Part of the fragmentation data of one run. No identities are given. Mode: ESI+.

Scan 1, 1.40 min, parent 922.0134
strong (>30%): 922.0143
medium (5-30%): 789.9776 215.9733
weak (<5%): 749.9371 700.1119 578.2170 369.4207

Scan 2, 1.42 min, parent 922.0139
strong (>30%): 922.0057
medium (5-30%): 710.9027 611.6304
weak (<5%): 627.5981 301.1413

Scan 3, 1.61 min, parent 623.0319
strong (>30%): 623.0327 558.0168 540.0052 477.9889
medium (5-30%): 559.0225 541.0099 475.9926 457.9834 455.9879 415.9685 413.9792 393.9729 373.9613 351.9590 331.9555 289.9425
weak (<5%): 494.0057 478.9889 416.9589 395.9687 391.9748 354.9403 353.9495 333.9484 311.9499 309.9520 292.9221 290.9318 287.9520 269.9400 247.9333 245.9353 125.9926

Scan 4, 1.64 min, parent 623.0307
strong (>30%): 623.0329 558.0161 540.0068 477.9893
medium (5-30%): 541.0120 478.9997 475.9897 457.9894 455.9888 415.9686 413.9771 395.9626 393.9697 351.9622 333.9503 331.9529 291.9386 289.9449 269.9392
weak (<5%): 559.0140 539.8618 416.9592 414.9632 391.9781 373.9685 353.9569 352.9499 311.9422 309.9545 292.9224 290.9285 287.9503 274.9336 248.9851 247.9298 125.9933

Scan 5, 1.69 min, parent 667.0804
strong (>30%): 622.0327
medium (5-30%): 624.0380 623.0376 540.0056 539.9701 478.0286 421.9958 414.0685 243.9336

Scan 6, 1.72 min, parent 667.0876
strong (>30%): 622.0254
medium (5-30%): 623.0447 623.0147 621.9080 540.0112 539.9579
weak (<5%): 660.0294 558.0016 353.9424 214.1152

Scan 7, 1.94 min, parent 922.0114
strong (>30%): 922.0054
medium (5-30%): 789.9941 723.1377 644.0056
weak (<5%): 639.7723 636.1056 188.9639

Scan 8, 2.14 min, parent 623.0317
strong (>30%): 623.0317 558.0175 540.0060 477.9883
medium (5-30%): 541.0087 475.9954 457.9839 455.9852 415.9692 413.9726 395.9694 393.9680 353.9521 351.9592 331.9543 291.9406 289.9442 287.9500
weak (<5%): 559.0161 478.9886 411.9834 391.9740 373.9626 354.9398 352.9433 349.9668 333.9456 329.9605 311.9465 309.9525 292.9225 290.9323 248.9799 247.9353 204.9735

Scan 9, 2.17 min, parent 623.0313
strong (>30%): 623.0297 558.0176 540.0068 477.9881
medium (5-30%): 541.0073 478.9834 475.9944 457.9866 455.9873 415.9735 413.9745 393.9709 353.9575 351.9608 333.9475 331.9549 329.9542 289.9438 287.9472 125.9914
weak (<5%): 559.0178 414.9661 395.9570 373.9621 349.9648 311.9504 309.9506 292.9247 291.9404 290.9255 288.9326 274.9308 267.9382 247.9351 245.9375 204.9747

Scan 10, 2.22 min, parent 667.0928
strong (>30%): 622.0287
medium (5-30%): 623.0532 623.0184 621.9086 621.8655 540.0055 478.9761
weak (<5%): 455.9829 332.9203

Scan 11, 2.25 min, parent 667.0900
strong (>30%): 622.0305
medium (5-30%): 624.0351 623.0319 621.9495 540.0012 477.9840
weak (<5%): 415.9738 313.1004 294.8830

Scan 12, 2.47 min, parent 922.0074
strong (>30%): 922.0146 301.0756
medium (5-30%): 302.0670 301.0208
weak (<5%): 711.6605 575.2530 303.0641

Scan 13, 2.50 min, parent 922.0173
strong (>30%): 922.0116 301.0705
medium (5-30%): 789.9594 677.9909 605.0941 518.8354 303.0778 302.0740 301.1390 281.1316

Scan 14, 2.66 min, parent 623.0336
strong (>30%): 623.0302 558.0156 540.0071 477.9880
medium (5-30%): 541.0080 478.9874 475.9916 457.9753 455.9866 415.9731 413.9774 393.9699 351.9613 331.9546 289.9420 204.9757
weak (<5%): 559.0264 557.9329 495.9996 373.9583 353.9611 333.9531 329.9522 311.9534 291.9413 290.9278 287.9507

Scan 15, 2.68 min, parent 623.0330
strong (>30%): 623.0323 558.0183 540.0061 477.9904
medium (5-30%): 541.0085 475.9924 457.9849 455.9878 415.9745 413.9772 393.9703 351.9613 331.9527 289.9430 287.9452
weak (<5%): 478.9777 416.9637 411.9845 395.9717 373.9573 353.9550 349.9679 333.9511 329.9543 311.9509 309.9474 292.9248 291.9393 290.9266 288.9276 274.9307 269.9399 247.9343 204.9747 125.9927

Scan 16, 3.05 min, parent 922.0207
strong (>30%): 922.0115
medium (5-30%): 920.4157 848.2350 677.9559 616.6584 511.1759 508.1337 361.0900 305.1093 253.1441
weak (<5%): 884.0681 802.1648 783.3455 609.5461 426.2837

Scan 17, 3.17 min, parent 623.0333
strong (>30%): 623.0329 558.0168 540.0048 477.9896
medium (5-30%): 541.0085 478.9791 475.9942 457.9836 455.9878 415.9723 413.9781 393.9700 373.9624 353.9564 351.9580 333.9509 331.9542 290.9264 289.9478 287.9482
weak (<5%): 559.0249 416.9632 395.9678 391.9727 329.9568 291.9397 274.9376 269.9343 245.9391 204.9768 125.9925

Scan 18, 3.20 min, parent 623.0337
strong (>30%): 623.0327 558.0154 540.0066 477.9889
medium (5-30%): 559.0247 541.0094 478.9925 475.9959 457.9899 455.9872 415.9739 413.9756 393.9715 373.9667 353.9569 351.9610 331.9537 291.9344 289.9432 269.9381
weak (<5%): 494.0020 456.9824 395.9646 349.9674 333.9458 329.9666 311.9465 309.9533 290.9297 287.9472 274.9332 247.9356 204.9730 125.9928

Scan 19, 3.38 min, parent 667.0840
strong (>30%): 622.0261
medium (5-30%): 623.0453 622.9990 621.9500 539.9934 355.1624 344.1858 339.1550 247.1422 226.1562 211.1500 183.1539 181.1009 133.0659 129.0967 115.0823
weak (<5%): 552.2275 516.2372 478.2436 454.2263 383.1915 341.1731 339.2122 319.2199 279.0869 240.1376 236.1308 208.0687 202.0882 197.1287 187.1276 183.1131 136.0802 126.0197 120.0805 114.0675

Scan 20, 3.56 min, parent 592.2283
strong (>30%): 462.2672 351.2309 333.2238 126.0231
medium (5-30%): 552.2332 534.2190 477.2405 476.2471 460.2525 458.2406 450.2045 449.1974 431.1873 431.1629 353.2401 352.2321 337.2459 335.2390 335.2162 334.2235 334.1875 315.2071 253.1621 241.1567 227.1445 223.1518 213.1602 211.1446 209.1294 208.0638 199.1503 197.1256 173.1301 173.0987 159.1216 157.1057

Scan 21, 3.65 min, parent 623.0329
strong (>30%): 623.0312 558.0173 540.0057 477.9894
medium (5-30%): 541.0066 475.9925 457.9855 455.9873 415.9719 413.9778 393.9711 351.9583 331.9546 289.9431
weak (<5%): 478.9813 411.9827 395.9684 373.9660 353.9528 329.9598 291.9393 290.9300 287.9451 269.9373

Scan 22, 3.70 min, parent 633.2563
strong (>30%): 301.1176 283.1114 255.1134
medium (5-30%): 554.2502 552.2297 534.2236 303.1421 302.1227 284.1138 257.1248 256.1147 241.0936 227.1207
weak (<5%): 553.2328 537.2424 536.2159 520.3204 516.2072 285.1230 273.1278 269.1383 266.0804 242.1034 228.1278 227.0857 226.0750 211.1512 210.0899 185.0970 178.0582 148.0080 129.1031 126.0220 120.0794 110.0704 102.0550

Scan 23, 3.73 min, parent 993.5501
strong (>30%): 480.2772 462.2658 460.2493 335.2354
medium (5-30%): 516.2967 502.2557 500.2429 498.2912 494.2563 481.2758 478.2612 476.2463 464.2692 463.2679 461.2535 338.2571 337.2524 336.2416 317.2266 126.0224
weak (<5%): 516.2358 501.2514 498.2057 495.2603 482.2703 482.2333 477.2499 352.1570 351.2313 333.2195 319.2418 227.1477 209.1320 208.0653 157.1033 148.0015

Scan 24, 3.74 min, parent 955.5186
strong (>30%): 460.2499 335.2358
medium (5-30%): 478.2597 462.2564 461.2534 336.2394 317.2263 157.1030 126.0231
weak (<5%): 476.2437 458.2345 378.1678 352.1550 337.2474 330.1747 318.2278 316.1554 253.1600 227.1445 208.0640 131.0870

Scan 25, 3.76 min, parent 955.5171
strong (>30%): 460.2500 335.2361
medium (5-30%): 478.2587 462.2536 461.2550 336.2376 317.2261 157.1031 126.0228
weak (<5%): 476.2455 463.2692 458.2368 378.1723 356.1877 352.1606 337.2486 330.1767 318.2298 316.1579 253.1562 227.1438 211.1490 209.1337 208.0642 191.1438 131.0863

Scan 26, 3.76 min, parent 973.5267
strong (>30%): 494.2546 476.2463 462.2665 460.2507 337.2516 335.2368
medium (5-30%): 500.2397 495.2594 480.2731 479.2588 478.2542 477.2510 464.2689 463.2704 461.2556 458.2360 353.2463 352.2416 351.2335 338.2585 336.2395 334.2246 333.2179 319.2433 317.2237 227.1438 209.1334 208.0649 157.1034 126.0235
weak (<5%): 502.2579 496.2596 352.1544 320.2474 316.1622 159.1172

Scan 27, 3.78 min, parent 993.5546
strong (>30%): 480.2733 478.2554 462.2623 460.2527 337.2555 335.2361
medium (5-30%): 554.2811 515.2806 514.2768 500.2487 498.2814 496.2725 481.2863 479.2746 464.2660 463.2647 461.2534 378.1331 352.1497 342.1643 336.2377 319.2443 317.2249 302.1534 241.1516 227.1408 209.1382 199.1442 159.1140 157.1000 131.0873 126.0212
weak (<5%): 497.2809 460.1444 320.2474 293.1830

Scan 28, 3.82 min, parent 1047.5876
strong (>30%): 514.2830 496.2723 480.2734 479.2639 478.2610 462.2661 460.2499
medium (5-30%): 554.2714 532.2944 516.2874 515.2875 499.2885 498.2841 497.2719 481.2804 464.2651 463.2695 461.2539 337.2509 336.2398 335.2368
weak (<5%): 555.2582 533.2966 517.2946 512.2708 494.2575 482.2730 476.2418 448.2456 378.1754 353.2483 338.2567 317.2316 227.1436 208.0695 126.0243

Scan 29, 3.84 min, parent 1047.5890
strong (>30%): 532.2913 514.2811 496.2722 479.2656 478.2611 462.2655 460.2512
medium (5-30%): 534.2888 533.2969 516.2876 515.2848 498.2785 497.2737 481.2768 480.2713 463.2677 461.2553 337.2526 335.2384
weak (<5%): 1045.5797 536.2666 512.2703 499.2832 494.2567 479.1711 476.2426 464.2637 353.2546 336.2402 255.2117

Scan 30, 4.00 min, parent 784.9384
strong (>30%): 539.2849 538.2801 480.2768 462.2659
medium (5-30%): 540.2852 521.2761 520.2695 516.2892 502.2590 499.2923 498.2871 481.2803 464.2645 463.2695 413.2619 337.2528
weak (<5%): 541.2847 522.2743 503.2627 500.2964 485.2589 484.2441 482.2758 414.2814 395.2570 338.2615 319.2392

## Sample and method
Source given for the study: animalia
Instrument: maXis
Preparation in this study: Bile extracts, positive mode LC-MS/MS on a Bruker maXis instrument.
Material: bile
Method: positive mode LC-MS/MS, maXis
Study: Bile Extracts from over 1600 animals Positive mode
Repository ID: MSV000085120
